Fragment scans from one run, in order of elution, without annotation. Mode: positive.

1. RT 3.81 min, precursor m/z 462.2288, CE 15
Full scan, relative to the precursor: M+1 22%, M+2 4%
strong (>30%): 462.2283
medium (5-30%): 285.0500 212.0398 261.0811 126.0638 336.8950 165.0524 207.0978 130.0621 247.8587 197.1098 201.0246 227.1255 422.9958 213.1095 345.2503 154.0065 193.9987 218.0796 241.0843 316.9631 126.9700 189.0625 204.1086 289.1297 268.0560 286.0682 213.0023

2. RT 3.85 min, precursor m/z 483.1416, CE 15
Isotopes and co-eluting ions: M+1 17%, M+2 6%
strong (>30%): 307.1122
medium (5-30%): 308.1149
weak (<5%): 289.1019 483.1369 309.1151 297.1407 309.1674 101.9198 365.7185 233.0705 223.0636 202.9471 292.1866 391.0314 254.0465 319.3285 177.0204 441.1618 394.3440 430.1730 475.6953 478.4296 293.8215 372.3130 443.2344 307.1454 364.3412 231.1005

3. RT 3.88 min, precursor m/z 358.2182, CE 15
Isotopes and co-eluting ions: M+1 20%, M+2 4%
strong (>30%): 170.0567 312.0085 285.0026 175.1096 325.1596 106.0295 133.0979 124.0750 250.0346 134.0975 164.0400 218.9729 219.0373 244.9837 245.1107 114.9568 128.0625 154.0916 204.9055 119.0829 182.0943 228.0364 302.7630 184.0718 221.0446 332.7817 183.1128 302.7768

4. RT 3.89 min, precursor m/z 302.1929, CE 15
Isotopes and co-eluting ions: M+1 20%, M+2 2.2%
strong (>30%): 180.1012
medium (5-30%): 124.0738 120.0789 131.0504 245.1609 138.0892 108.0787 110.0965 171.1001 166.0822 302.1922 144.1005 181.1014 187.1456 159.0457 185.0778 242.1527 245.8755
weak (<5%): 117.0666 126.9678 231.1259 158.0972 170.9526 129.0693 162.0877 209.8660 121.0897 122.9730

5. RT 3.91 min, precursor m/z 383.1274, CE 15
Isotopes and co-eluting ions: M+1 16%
strong (>30%): 207.0990 383.1266
medium (5-30%): 209.1114 199.0225 131.0469 209.1187 298.0570 261.0158
weak (<5%): 134.9593 211.1277 116.1035 105.0685 214.0553 235.2678 109.1058 364.1158 257.1237 150.0907 192.1086 265.1049 360.3302 165.9569 253.9350 350.8722 165.0886 172.0431 208.1055 238.0251

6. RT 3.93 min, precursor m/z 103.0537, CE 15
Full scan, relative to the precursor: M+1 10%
strong (>30%): 103.0531

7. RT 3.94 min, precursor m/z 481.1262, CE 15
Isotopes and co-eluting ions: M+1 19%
strong (>30%): 305.0964 307.1144 465.1332
medium (5-30%): 349.1288 481.1239 191.9843 158.0687 307.1473 373.1258 307.1036 232.0186 349.1157 306.1015 304.0361 327.0233 429.1098 305.1320 180.1023 210.0282 123.0404 267.9458 350.1231 202.9750 159.0081 263.0985 377.1198 187.9938 330.2528

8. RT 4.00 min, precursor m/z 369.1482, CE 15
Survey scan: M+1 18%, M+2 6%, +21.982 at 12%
strong (>30%): 369.1452 217.0885 193.1192 166.9991 158.0661 234.1190 133.1014 165.0533 217.0303 147.0752 141.0405
medium (5-30%): 309.1133 151.9952 154.0771 247.0541 132.0864 159.1119 251.0891 109.1033 239.1083 177.0882 317.7510 173.0994 115.0513 215.0876 203.0919 232.9881 278.0558

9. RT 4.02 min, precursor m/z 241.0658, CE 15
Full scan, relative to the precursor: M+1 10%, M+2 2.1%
strong (>30%): 198.0631 107.0593 163.0445 170.0580 115.0522 184.0861 103.0531 158.1375 179.0789 195.0534 120.0307 172.0861 185.0982 104.0480 195.0890 128.0650 116.0483 157.0647 147.0434 166.0617 149.0258 231.0331 155.0623 200.0812
medium (5-30%): 139.9577 158.9727 105.0671 152.8159

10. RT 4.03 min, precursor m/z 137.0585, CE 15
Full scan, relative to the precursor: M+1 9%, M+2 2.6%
strong (>30%): 104.0583

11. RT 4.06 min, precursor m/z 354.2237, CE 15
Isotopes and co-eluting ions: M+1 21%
strong (>30%): 133.1007 105.0694 317.0190 131.0830 166.1180 175.1102 354.2233 129.0691 278.8800
medium (5-30%): 194.0376 265.9497 191.0327 209.0081 148.0362 338.1292 117.8768 289.0741 107.0831 133.0608 111.8436 214.9644 297.9488 133.0647 158.1001 247.0235 103.0531 151.0751 164.8727

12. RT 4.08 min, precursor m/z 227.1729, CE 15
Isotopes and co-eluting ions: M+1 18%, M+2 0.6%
strong (>30%): 128.8909 130.8985 155.0852 101.0243 171.0763 187.0096 147.9871 156.0201 197.1038 200.0574 183.0586 189.9948 111.0418 213.1300 157.1003 130.0656 212.0752 133.1055 169.0165

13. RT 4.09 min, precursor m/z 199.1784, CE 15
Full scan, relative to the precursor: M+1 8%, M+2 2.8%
strong (>30%): 103.0527 132.0813 128.0634 157.9837 124.0831 112.9604 156.0650 154.0634 169.1751 185.1338 102.0426 111.0430 105.0654 123.1125

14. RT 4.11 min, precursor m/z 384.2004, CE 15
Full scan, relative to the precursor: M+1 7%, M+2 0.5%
strong (>30%): 384.1971 380.7578 315.9976
medium (5-30%): 282.9974 365.2005 360.0922 346.1107 373.3142 134.0949 207.1162 173.0403 226.1982 316.6845 327.7439 345.8344 308.8234 102.9275 173.1763 207.0949 235.8512 322.3148 325.8507 150.1026 123.9956 209.9292 260.3079 279.2378 380.6978

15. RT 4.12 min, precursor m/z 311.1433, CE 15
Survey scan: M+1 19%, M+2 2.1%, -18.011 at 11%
strong (>30%): 209.8692 311.1413 184.0978 211.8779 227.8847 251.1165 209.8742 200.2058 250.8974 123.1186 210.8827 183.0267 136.0912 253.0909 137.0556 132.9064 185.0275 217.0992 209.0437 219.0643 271.9345 227.9540 306.7718 113.9629 169.0634 247.1024 108.9093 157.0670

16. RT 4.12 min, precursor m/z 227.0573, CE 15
strong (>30%): 128.0603 152.0639 153.0671 132.9046 133.1010 181.0622 149.9720 142.0615 213.0884 154.2019 155.0821 209.0433 142.0833 167.0701 164.9905 184.0173 153.0729 154.0265 183.9973 152.0573 100.0396 185.9263 125.0589
medium (5-30%): 139.0556 190.9336 192.1396 139.0764 146.0133

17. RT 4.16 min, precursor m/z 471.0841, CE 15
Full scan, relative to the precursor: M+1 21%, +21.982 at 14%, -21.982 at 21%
strong (>30%): 297.1641 295.1889 295.1813 171.0327 254.0560 277.1407 297.1049 295.1466 302.9460 220.0937 191.0730 275.0399 265.0568 278.1457 365.0971 321.8677 261.1036 302.9357 205.0176 292.1367 258.0909 261.1486 425.1292 291.1227 158.0696 179.0153 251.1316 278.1299

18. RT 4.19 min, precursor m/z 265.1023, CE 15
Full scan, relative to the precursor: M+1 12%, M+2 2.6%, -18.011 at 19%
strong (>30%): 151.0737 166.9348 158.1145 171.0303 150.0937 114.9971 133.9127 166.0253 209.0812 179.0024 134.9095 113.9064 174.9101 191.1045 223.0312 144.9946 173.1262 181.0504 159.1174 113.1286 117.0729 183.0315 107.0513 151.9183 179.0855 113.8891 142.0615 178.0735

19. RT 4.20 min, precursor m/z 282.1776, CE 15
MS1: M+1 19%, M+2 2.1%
strong (>30%): 110.0701 121.0286 113.9742 182.1114 228.0831 121.9799 156.0747 156.9743 210.9466 205.8423 209.8667 127.9908 178.9802 124.9872 159.1162 187.1112
medium (5-30%): 160.9726 111.0751 171.0795 184.0842 126.9699 135.0960 196.0159 110.0595 125.0611 123.0775 141.0546 192.9088

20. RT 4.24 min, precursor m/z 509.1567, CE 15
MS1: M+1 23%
strong (>30%): 333.1274
medium (5-30%): 334.1311
weak (<5%): 335.1340

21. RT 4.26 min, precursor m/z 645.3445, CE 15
strong (>30%): 645.3431
medium (5-30%): 548.0612 630.6664 603.4069 482.2627 233.1543 534.7761 619.0485 274.1104 523.3052 548.2976 581.2534 568.7891 356.1944 508.9168 310.1128 109.9814 334.3541 485.0974 278.9378 497.0283 560.9474 589.2202 308.1313 313.1497 405.8322 463.0244 331.1188

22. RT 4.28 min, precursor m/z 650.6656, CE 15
strong (>30%): 650.6631 284.1014 641.0016 647.6678 590.2947 440.2329
medium (5-30%): 348.6811 343.9172 585.2681 365.1613 507.9904 597.2289 176.0271 425.9158 220.0963 383.0201 630.3316 371.0121 459.1912 126.0164 220.0547 275.1042 283.8546 455.2349 637.8737 261.1477 466.2183 634.6630

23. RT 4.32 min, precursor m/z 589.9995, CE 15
strong (>30%): 159.1139 159.1077 114.0916 336.0690 569.8506 570.3486 543.3250 528.6304 555.9827 254.9778 316.2437 338.1378 485.1269 564.9959 175.1190 372.6995 331.0764 409.2336 114.0880
medium (5-30%): 138.1274 444.3502 506.6041 415.0916 446.1268 166.0843 175.1131 369.2126 149.0272

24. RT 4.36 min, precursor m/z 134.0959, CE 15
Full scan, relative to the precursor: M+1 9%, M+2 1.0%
strong (>30%): 121.1644

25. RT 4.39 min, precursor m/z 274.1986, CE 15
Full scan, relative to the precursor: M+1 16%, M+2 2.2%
strong (>30%): 132.9024 193.0556 195.1032 181.9928 203.8901 219.0344 271.0039 133.9127 240.9335 130.0697 212.0331 159.1166 235.1440 128.0041 103.9023 150.9117 183.0935 170.8613
medium (5-30%): 209.0818 131.9156 109.0986 192.0032 132.0518 120.0507 131.0176 155.0825 183.0319 192.9590

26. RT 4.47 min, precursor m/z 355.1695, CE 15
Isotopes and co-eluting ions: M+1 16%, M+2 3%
strong (>30%): 355.1691 265.1161 206.0829 248.0929 107.0851 254.0638
medium (5-30%): 128.0700 227.2276 224.0206 269.1007 154.9910 276.0369 329.0543 235.8214 114.9714 265.1229 212.0943 212.1227 109.0623 124.9955 111.9725 167.0008 174.0355 207.0904 205.9989 122.9754 181.9162 215.0944

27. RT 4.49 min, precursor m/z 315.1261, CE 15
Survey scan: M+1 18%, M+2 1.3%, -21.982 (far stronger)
strong (>30%): 315.1236 315.1303 268.1063 167.0857 108.0867 179.0777 161.9753 120.1036 145.0620 211.1087 123.0446 232.8860 149.0582 177.0557 253.1304 129.8628
medium (5-30%): 109.0998 207.0638 155.0827 235.0699 107.0492 174.9651 143.0487 165.0007 168.0821 183.9978 205.0730 195.1177

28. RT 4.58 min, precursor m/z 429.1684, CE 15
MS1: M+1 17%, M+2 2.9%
strong (>30%): 253.1388
medium (5-30%): 429.1672 254.1413
weak (<5%): 387.1570 191.0728

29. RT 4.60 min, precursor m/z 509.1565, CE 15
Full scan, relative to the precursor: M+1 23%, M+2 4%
strong (>30%): 333.1284
medium (5-30%): 334.1297 334.1366 335.1317 504.2521
weak (<5%): 509.1620 203.0415 186.0168 398.4576 262.9397 276.1270 308.8506 421.1038 429.1350 289.0742 308.9846 149.0592 408.2444 437.0993 458.2216 169.0861 254.0840 274.1510 355.0857 376.8061 236.8675 243.1302 327.2134

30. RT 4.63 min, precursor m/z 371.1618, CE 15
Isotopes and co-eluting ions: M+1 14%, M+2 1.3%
strong (>30%): 196.0945 203.2104 129.0665 371.1596 159.0281 169.0869 232.9673 334.1405 295.0869 193.1686 223.0445 266.9987 279.7788 277.1015 162.9977 165.1278 248.0176 220.8246 164.9980 352.0891 180.0699 267.1303 176.9947 233.0207 285.0159 355.1427 157.0976 146.0714

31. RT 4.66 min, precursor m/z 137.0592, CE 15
strong (>30%): 116.8769 137.0555 123.8375 113.1464 116.8706 123.1102 113.8734 111.0902

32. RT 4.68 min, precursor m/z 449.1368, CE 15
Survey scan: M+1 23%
strong (>30%): 275.1201 203.0697 274.1411 257.1085 143.0510 273.1106
medium (5-30%): 277.1724 197.9362 175.0691 188.0438 204.0712 208.1100 137.0656 212.8500 123.0441 189.9839 367.9931 372.2097 275.1551 201.1322 141.0685 173.0493 276.1227 199.0217 145.0230 350.0993 205.8518 273.2669

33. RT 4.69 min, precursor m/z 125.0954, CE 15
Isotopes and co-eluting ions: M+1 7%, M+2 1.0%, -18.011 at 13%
strong (>30%): 100.6534 125.0941

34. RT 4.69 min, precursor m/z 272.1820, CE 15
strong (>30%): 193.9110 175.0741 117.0662 120.0889 107.0470 194.9711 145.0993 154.0771 230.1405 111.9152 212.8696 131.0536 131.8378 192.9074 157.9837 132.9003 171.0470 265.2796 163.1093 184.0704 233.0472 109.0639 172.8610 153.0209 130.8954 140.0661 149.0885 171.1207

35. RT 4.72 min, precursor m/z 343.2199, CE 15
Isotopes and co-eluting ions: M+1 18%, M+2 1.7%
strong (>30%): 343.2202
medium (5-30%): 144.1006 154.1229 112.0402 336.2063 165.9987 325.1140 198.8194 257.1179 164.1015 247.1005 311.1010 258.9504 223.1488 182.1138 194.1185 307.2276 112.1101 129.0795 168.9965 201.1309 217.2574 316.2562 322.2157 181.0151 268.0526 274.1442 302.0515

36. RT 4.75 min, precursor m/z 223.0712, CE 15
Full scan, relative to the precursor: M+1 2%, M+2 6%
strong (>30%): 142.0798 129.0692 107.0853 130.0768 132.9641 145.1026 134.0964 143.0766 108.9571 159.0844 166.9648
medium (5-30%): 139.9558 162.0887 195.0809 152.9837 120.0796

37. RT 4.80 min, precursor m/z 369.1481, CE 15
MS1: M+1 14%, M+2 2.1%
strong (>30%): 369.1484 193.1185
medium (5-30%): 199.0199 194.1210
weak (<5%): 217.0279 163.0012 200.0195 195.1220 235.1286 175.9584 236.1301 157.0100 274.0709 351.1313 200.0264 304.7368 261.0309 181.0144

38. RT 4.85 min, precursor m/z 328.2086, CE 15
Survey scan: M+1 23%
strong (>30%): 328.2077 209.8742 227.8843 144.0999 141.1315 230.2062
medium (5-30%): 166.1976 219.7547 245.8960 200.0198 282.7932 151.1103 189.1294 205.0464 209.9372 282.1343 107.0617 171.8619 128.0592 159.1126 187.0750 210.8722 213.8619 107.0821 136.0212 215.1064 204.8289 298.6951

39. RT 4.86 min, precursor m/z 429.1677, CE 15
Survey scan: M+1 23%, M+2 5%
strong (>30%): 253.1387 306.0946 180.1001 304.0822 304.0738
medium (5-30%): 214.0832 158.0602 209.0836 254.1427 191.0752 192.1004 186.0894 145.0836 255.1498 180.1043 112.9903 227.0922 271.0675 305.0842 260.0834 111.0777 280.9773 307.1034 281.0998 181.1035 384.0914 269.1071 205.0346

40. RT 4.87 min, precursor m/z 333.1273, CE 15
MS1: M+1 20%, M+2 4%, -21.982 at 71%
strong (>30%): 169.9284 140.9980 222.0676 314.1825 259.0850 295.0514 121.0323 290.0382 314.2167 148.1135 105.0349 145.0649 140.9219 136.0773
medium (5-30%): 116.9320 195.9476 113.9710 116.0609 122.0615 129.0666 175.0280 176.0045 240.9505 231.8910 134.9986 203.1207 219.0226 229.8041

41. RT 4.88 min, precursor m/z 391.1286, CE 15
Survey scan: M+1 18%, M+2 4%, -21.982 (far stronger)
strong (>30%): 149.0215 174.1136 120.0583 299.0889 197.0792 146.9440 391.1270 101.0771 289.1272 206.0868 168.1354 219.1286 303.0471 303.0185 136.9928 154.0618 209.9053 150.9876 250.0313 311.0722 161.0267 182.0547 315.0879 344.4005 367.1049 220.0142 251.1417 121.0299

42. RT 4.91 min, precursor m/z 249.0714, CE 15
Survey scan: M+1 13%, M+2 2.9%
strong (>30%): 149.9061 132.9028 167.9156 190.9340
medium (5-30%): 149.9017 150.9136 172.9239 181.9162 107.0486 130.9085 232.1341 120.0221 213.1109 148.0469 159.1175 133.9100 151.9252 193.9890 242.7819 135.0542 151.9091 147.9104 204.2493 150.9095 182.9138 185.9263 133.9010 168.9242

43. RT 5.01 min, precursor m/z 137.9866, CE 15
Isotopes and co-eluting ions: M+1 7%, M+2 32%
strong (>30%): 137.0590

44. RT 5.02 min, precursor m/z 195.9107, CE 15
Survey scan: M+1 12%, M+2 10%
strong (>30%): 108.0851 139.0747 119.0849 154.0636 153.0705 128.0568 141.0516 119.0710 115.9650 124.9547 180.9154 124.0476 118.9196 135.9492

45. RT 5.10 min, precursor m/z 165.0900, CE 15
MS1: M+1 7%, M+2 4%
strong (>30%): 149.0938 108.0797 109.1031 154.0771 165.0920

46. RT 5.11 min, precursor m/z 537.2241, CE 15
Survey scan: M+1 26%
strong (>30%): 361.1955
medium (5-30%): 343.1897 343.1789 362.2065 471.1578 287.0201 518.3645 150.0054 364.2021 484.2542 268.1203 321.0985 223.0607 346.0416 209.0307 520.2640 201.0604 362.1961 321.1494 220.0638 195.0268 277.0581 301.0750 246.0436 439.1357 169.0291 248.0631 360.1934

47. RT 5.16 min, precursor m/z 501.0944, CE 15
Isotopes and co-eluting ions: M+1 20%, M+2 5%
strong (>30%): 325.0670 326.0695 325.2003 151.1304 183.8462 105.0688 167.8521 254.1161 305.1516
medium (5-30%): 207.1014 300.1171 218.1623 307.0861 324.1801 178.0371 171.9428 199.0170 146.0651 172.2032 294.9186 327.2001 215.9875 309.9956 345.1326 199.0226 193.0286 371.2542 163.9524

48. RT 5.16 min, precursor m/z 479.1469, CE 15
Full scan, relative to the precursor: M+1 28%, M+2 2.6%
strong (>30%): 303.1174 303.0833
medium (5-30%): 153.0159 304.1172 179.0321 285.1035
weak (<5%): 318.0533 177.0538 261.0771 165.0145 306.0811 190.9997 337.1192 437.1982 244.0637 376.7594 239.0924 330.1664 219.0229 254.0491 231.0236 265.0844 305.1276 356.1325 479.1539 201.0570 251.1038 267.0629

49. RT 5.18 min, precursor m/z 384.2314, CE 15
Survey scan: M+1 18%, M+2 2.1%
strong (>30%): 384.2312
medium (5-30%): 209.1162 309.2034 108.1423 224.1206 255.8302 269.8341 228.8954 232.7440 273.2564 288.8032 260.0834 269.7800 163.0787 249.7406 193.1564 299.1562 301.2727 308.8570 211.1340 256.0899 369.2126 173.0940 150.0558 228.8889 227.0739 307.2082 145.0995

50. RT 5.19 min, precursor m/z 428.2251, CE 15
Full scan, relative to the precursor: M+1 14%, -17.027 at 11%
strong (>30%): 428.2226 233.0866 345.1519 428.2313
medium (5-30%): 191.1067 253.1342 275.9497 392.8805 255.1541 183.0766 193.0288 232.7860 297.1020 171.9188 286.7896 126.9713 129.0684 171.2232 184.0002 255.1022 181.1018 109.0621 280.9984 371.1385 180.1048 186.0902 110.0681 126.9474

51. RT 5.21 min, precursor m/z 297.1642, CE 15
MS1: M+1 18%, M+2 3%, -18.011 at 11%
strong (>30%): 148.9214 209.8690 254.1084 216.9801 206.1061 140.9181 240.8736 152.0566 114.9677 192.9102
medium (5-30%): 147.9885 158.9267 132.9278 133.1006 201.0229 163.9888 115.9651 152.0627 282.9322 119.0329 144.0922 159.0105 168.9242 179.9365 210.8080 223.0672 258.0492 274.0397

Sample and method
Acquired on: Waters SYNAPT G2-S
